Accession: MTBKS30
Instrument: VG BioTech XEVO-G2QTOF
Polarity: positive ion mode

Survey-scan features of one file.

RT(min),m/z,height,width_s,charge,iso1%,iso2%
9.09,478.294,9.2e2,3,-,-,-
9.13,521.340,8.2e2,2,-,-,-
9.14,139.988,5.5e2,3,-,-,-
9.15,521.336,5.2e2,1,-,-,-
9.19,354.276,5.9e2,1,-,-,-
9.19,261.219,7.4e2,1,-,-,-
9.19,354.269,5.4e2,3,-,-,-
9.19,520.342,9.4e2,1,-,-,-
9.21,261.220,5.4e2,2,-,-,-
9.38,90.506,5.8e2,7,-,-,-
9.41,90.506,6.0e2,2,-,-,-
9.47,184.989,5.1e2,1,-,-,-
9.51,90.506,5.5e2,2,-,-,-
9.51,184.986,8.0e2,16,-,-,-
9.55,139.989,6.5e2,2,-,-,-
9.58,184.984,6.4e2,1,-,-,-
9.58,139.987,6.3e2,3,-,-,-
9.60,354.408,8.1e2,2,-,-,-
9.62,90.504,5.0e2,2,-,-,-
9.63,354.411,5.3e2,2,1,38,-
9.64,139.989,5.4e2,2,-,-,-
9.75,139.988,7.2e2,7,-,-,-
9.76,184.986,8.8e2,11,-,-,-
9.77,90.505,6.0e2,1,-,-,-
9.89,90.505,6.4e2,3,-,-,-
10.03,673.214,7.6e2,2,-,-,-
10.03,657.234,5.6e2,1,-,-,-
10.03,675.230,7.3e2,2,-,-,-
10.04,658.222,9.8e2,2,-,-,-
10.04,659.234,5.7e2,1,-,-,-
10.04,658.210,5.4e2,2,-,-,-
10.05,657.219,1.4e3,3,-,-,-
10.05,139.988,7.3e2,11,-,-,-
10.06,673.214,7.6e2,1,1,57,52
10.10,184.985,1.1e3,29,-,-,-
10.12,149.023,9.8e2,5,-,-,-
10.13,90.505,6.2e2,7,-,-,-
10.15,111.521,6.8e2,6,-,-,-
10.17,90.504,5.3e2,3,-,-,-
10.23,223.988,5.0e2,0,-,-,-
